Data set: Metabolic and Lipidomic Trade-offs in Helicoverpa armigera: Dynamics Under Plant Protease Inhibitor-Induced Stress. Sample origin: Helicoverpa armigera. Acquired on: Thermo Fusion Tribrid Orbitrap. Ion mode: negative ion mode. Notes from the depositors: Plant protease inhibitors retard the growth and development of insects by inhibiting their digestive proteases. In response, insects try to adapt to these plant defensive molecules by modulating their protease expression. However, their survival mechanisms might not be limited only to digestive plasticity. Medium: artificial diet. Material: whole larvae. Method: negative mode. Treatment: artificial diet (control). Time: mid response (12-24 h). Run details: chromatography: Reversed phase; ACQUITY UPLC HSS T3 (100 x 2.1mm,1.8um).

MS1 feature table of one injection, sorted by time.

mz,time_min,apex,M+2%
404.8462,0.07,4.8e4,-
686.7520,0.07,4.4e4,-
316.8011,0.07,3.4e4,-
229.8742,0.07,2.2e4,-
285.9086,0.07,1.7e4,-
239.9031,0.07,1.7e4,-
332.8693,0.07,1.6e4,-
258.9159,0.10,9.0e4,-
676.7963,0.10,5.9e4,-
443.8310,0.10,4.7e4,-
320.8864,0.10,2.7e4,-
542.8216,0.11,2.1e4,-
606.8139,0.11,1.4e4,-
316.8745,0.13,3.6e4,-
318.8714,0.13,1.4e4,-
443.8654,0.16,1.2e4,-
400.8566,0.18,1.6e4,-
592.8364,0.20,2.6e4,-
546.8397,0.20,1.4e4,-
566.9034,0.30,1.4e4,-
526.8666,0.30,1.2e4,-
668.8415,0.30,1.1e4,-
390.8919,0.32,1.5e4,-
605.8881,0.32,1.1e4,-
435.8940,0.35,1.5e4,-
254.9170,0.38,1.6e4,-
458.8794,0.38,1.4e4,-
486.8181,0.38,1.1e4,-
724.8730,0.39,2.7e4,-
350.8430,0.39,1.5e4,-
401.9255,0.39,1.5e4,-
802.8163,0.39,1.4e4,-
708.8277,0.39,1.2e4,-
536.8844,0.41,2.7e4,-
400.9093,0.41,1.9e4,-
580.8659,0.41,1.8e4,-
644.8510,0.41,1.2e4,-
656.8855,0.42,5.3e4,-
306.9191,0.42,4.0e4,-
646.8570,0.42,2.7e4,-
254.9265,0.42,2.4e4,-
385.9388,0.42,1.4e4,-
526.8764,0.42,1.4e4,-
453.9264,0.43,1.8e4,-
554.8058,0.43,1.0e4,-
512.8783,0.45,1.8e4,-
786.8433,0.45,1.7e4,-
322.9045,0.45,1.5e4,-
672.8595,0.45,1.5e4,-
500.8529,0.45,1.0e4,-
568.8405,0.45,9.5e3,-
712.8382,0.45,9.4e3,-
514.8934,0.46,8.5e4,-
310.9310,0.46,4.4e4,-
718.8560,0.46,2.8e4,-
390.9013,0.46,2.4e4,-
458.8889,0.46,2.2e4,-
498.9159,0.46,1.7e4,-
640.8398,0.46,1.5e4,-
378.9184,0.48,8.5e4,-
322.9137,0.48,2.8e4,-
792.8604,0.48,1.8e4,-
714.8445,0.48,1.6e4,-
469.9130,0.48,1.4e4,-
418.8306,0.48,1.3e4,-
582.8810,0.49,6.0e4,-
510.8815,0.49,4.6e4,-
374.9065,0.49,4.3e4,-
578.8692,0.49,4.2e4,-
604.8720,0.49,2.1e4,-
504.8647,0.49,2.1e4,-
572.8521,0.49,1.8e4,-
308.9162,0.49,1.7e4,-
782.8319,0.49,1.0e4,-
446.9059,0.50,8.4e4,-
442.8940,0.50,5.3e4,29
650.8686,0.50,3.8e4,-
238.9317,0.50,2.4e4,-
436.8774,0.50,1.7e4,-
376.9036,0.50,1.6e4,-
368.8896,0.50,1.3e4,-
455.1026,0.53,2.2e4,-
316.7398,0.55,6.6e4,-
539.1398,0.55,5.9e4,-
555.1520,0.55,3.5e4,-
475.1108,0.58,9.3e4,-
277.0559,0.58,6.4e4,-
258.0448,0.58,5.4e4,-
257.0787,0.58,3.6e4,-
602.2852,0.58,3.0e4,-
352.0772,0.58,1.9e4,-
282.0851,0.61,9.3e4,-
261.0235,0.61,8.9e4,-
299.0780,0.61,8.6e4,-
299.0992,0.61,7.7e4,-
433.0321,0.61,7.5e4,-
277.1202,0.61,7.4e4,-
437.1706,0.61,7.3e4,-
329.1726,0.61,6.8e4,-
501.1955,0.61,6.7e4,-
402.1657,0.61,6.6e4,-
460.1478,0.61,6.4e4,-
292.1411,0.61,6.3e4,-
308.0996,0.61,6.2e4,-
294.0702,0.61,5.8e4,-
365.1360,0.61,5.5e4,-
299.0641,0.61,5.1e4,-
305.0886,0.61,4.7e4,-
477.1268,0.61,4.3e4,-
389.1319,0.61,4.3e4,-
483.2381,0.61,4.0e4,-
341.1840,0.61,3.8e4,-
288.1209,0.61,3.8e4,-
370.0890,0.61,3.5e4,-
286.1781,0.61,3.4e4,-
296.1009,0.61,3.2e4,-
528.1505,0.61,3.2e4,-
355.2010,0.61,3.1e4,-
323.0294,0.61,3.1e4,-
455.2783,0.61,2.8e4,-
288.0845,0.61,2.7e4,-
313.1144,0.61,2.6e4,-
345.1204,0.61,2.6e4,-
317.0885,0.61,2.4e4,-
361.1612,0.61,2.3e4,-
284.1372,0.61,2.3e4,-
342.1677,0.61,2.2e4,-
395.1579,0.61,2.0e4,-
253.1201,0.61,1.9e4,-
383.1481,0.61,1.8e4,-
401.1128,0.61,1.7e4,-
364.0916,0.64,9.4e4,-
471.0777,0.64,9.0e4,-
478.1408,0.64,8.9e4,-
298.1153,0.64,8.4e4,-
360.0904,0.64,8.4e4,-
445.1478,0.64,7.7e4,-
377.1365,0.64,7.5e4,-
286.8544,0.64,7.4e4,-
431.9519,0.64,7.3e4,-
345.0837,0.64,7.0e4,-
359.0793,0.64,6.5e4,-
259.1307,0.64,6.4e4,-
578.1306,0.64,6.4e4,-
470.0253,0.64,6.3e4,-
399.0974,0.64,6.2e4,-
344.1363,0.64,6.1e4,-
360.0875,0.64,6.0e4,-
494.1687,0.64,5.9e4,-
297.1200,0.64,5.4e4,-
320.0898,0.64,5.3e4,-
293.1152,0.64,5.1e4,-
327.0248,0.64,5.1e4,-
339.1419,0.64,5.0e4,-
605.1153,0.64,4.9e4,-
312.0959,0.64,4.8e4,-
385.1627,0.64,4.6e4,-
264.9353,0.64,4.6e4,-
314.1732,0.64,4.3e4,-
443.1572,0.64,4.3e4,-
275.1045,0.64,3.8e4,-
258.1467,0.64,3.6e4,-
256.1311,0.64,3.6e4,-
315.0726,0.64,3.2e4,-
436.0776,0.64,3.1e4,-
328.1887,0.64,3.1e4,-
267.1471,0.64,2.8e4,-
326.1257,0.64,2.8e4,-
284.1624,0.64,2.8e4,-
283.1043,0.64,2.7e4,-
470.1683,0.64,2.7e4,-
271.0709,0.64,2.7e4,-
275.0782,0.64,2.7e4,-
233.0786,0.64,2.7e4,-
270.1468,0.64,2.4e4,-
293.1516,0.64,2.4e4,-
538.3269,0.64,2.3e4,-
349.1626,0.64,2.2e4,-
308.1485,0.64,2.1e4,-
301.0448,0.64,2.0e4,-
356.1846,0.64,1.9e4,-
330.2047,0.64,1.8e4,-
288.1576,0.64,1.8e4,-
342.1199,0.64,1.7e4,-
527.0809,0.64,1.7e4,-
316.1888,0.64,1.7e4,-
329.2204,0.67,9.8e4,-
463.1264,0.67,8.6e4,-
415.9573,0.67,8.1e4,-
541.2428,0.67,8.1e4,-
280.9092,0.67,7.9e4,-
333.0949,0.67,7.4e4,-
460.1836,0.67,7.2e4,-
464.8066,0.67,6.6e4,-
385.1414,0.67,6.5e4,-
444.1525,0.67,6.5e4,-
497.0123,0.67,6.2e4,-
252.0288,0.67,6.1e4,-
248.0338,0.67,5.7e4,-
480.9093,0.67,5.7e4,-
